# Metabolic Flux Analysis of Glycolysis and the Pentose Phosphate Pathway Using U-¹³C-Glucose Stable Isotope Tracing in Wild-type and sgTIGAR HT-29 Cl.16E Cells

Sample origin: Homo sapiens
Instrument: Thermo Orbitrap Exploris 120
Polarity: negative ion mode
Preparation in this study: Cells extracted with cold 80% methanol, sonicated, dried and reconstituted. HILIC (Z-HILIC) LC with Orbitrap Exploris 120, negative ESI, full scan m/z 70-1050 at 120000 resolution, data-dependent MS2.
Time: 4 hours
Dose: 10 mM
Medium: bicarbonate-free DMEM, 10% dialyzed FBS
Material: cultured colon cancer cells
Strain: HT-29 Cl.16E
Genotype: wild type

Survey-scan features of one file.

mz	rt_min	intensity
409.311	0.34	3.2e6
433.140	0.34	2.7e6
489.277	0.34	2.5e6
141.017	0.34	2.4e6
607.070	0.34	2.2e6
473.283	0.35	6.0e7
443.247	0.35	4.1e6
223.028	0.35	3.9e6
343.170	0.35	2.7e6
848.535	0.35	2.2e6
485.283	0.35	6.1e7
388.155	0.35	9.0e6
417.322	0.35	8.8e6
860.535	0.35	3.3e6
389.291	0.35	6.7e6
205.160	0.35	5.1e6
301.166	0.35	4.0e6
233.155	0.35	2.0e6
374.245	0.36	3.9e7
465.304	0.36	1.4e7
899.346	0.36	2.9e6
485.077	0.36	1.6e8
461.033	0.36	2.0e7
339.200	0.36	1.7e7
489.071	0.36	1.6e7
488.052	0.36	1.3e7
473.218	0.36	8.3e6
468.062	0.36	8.0e6
465.027	0.36	6.2e6
471.062	0.36	3.1e6
819.518	0.36	2.7e6
479.284	0.36	2.6e6
365.267	0.37	5.0e6
745.502	0.37	2.1e6
211.134	0.37	2.4e6
283.264	0.38	1.1e8
325.184	0.38	2.4e7
709.328	0.38	1.1e7
707.312	0.38	5.0e6
327.233	0.38	4.0e6
293.180	0.38	2.4e6
305.249	0.38	1.9e6
281.249	0.38	4.4e7
681.296	0.38	1.6e7
303.233	0.38	5.7e6
203.087	0.38	2.9e6
329.249	0.38	2.1e6
289.087	0.38	2.1e6
337.236	0.39	6.1e6
202.079	0.39	5.4e6
155.027	0.39	4.7e6
311.169	0.39	1.9e7
265.148	0.39	6.3e6
241.217	0.39	5.1e6
279.233	0.39	5.0e6
269.249	0.39	4.2e6
255.233	0.40	2.1e8
844.607	0.40	5.8e6
301.217	0.40	2.5e6
249.150	0.40	2.2e6
267.233	0.40	2.1e6
253.217	0.40	1.2e7
297.153	0.40	7.6e6
370.278	0.40	2.5e6
228.205	0.40	2.8e6
776.581	0.40	2.2e6
297.244	0.40	2.1e6
816.576	0.41	1.3e7
790.561	0.41	1.2e7
788.545	0.41	6.3e6
720.498	0.41	4.2e6
746.513	0.41	4.1e6
356.263	0.41	4.0e6
845.611	0.41	2.9e6
342.247	0.41	2.6e6
722.514	0.41	2.5e6
748.529	0.41	2.2e6
227.202	0.42	1.8e7
171.139	0.42	1.0e7
354.247	0.42	3.5e6
328.232	0.42	9.5e6
199.170	0.42	5.4e6
213.186	0.42	3.2e6
225.186	0.42	2.6e6
269.212	0.42	2.0e6
762.529	0.43	4.8e6
199.170	0.44	8.4e6
185.155	0.45	2.8e6
269.131	0.45	6.9e6
353.049	0.47	2.1e6
171.139	0.47	6.6e6
608.357	0.48	3.0e6
118.993	0.48	2.2e6
293.176	0.49	4.3e6
215.002	0.49	3.2e6
157.123	0.50	1.6e7
187.007	0.53	4.2e6
552.273	0.54	4.4e6
143.108	0.54	3.2e6
528.273	0.54	6.0e6
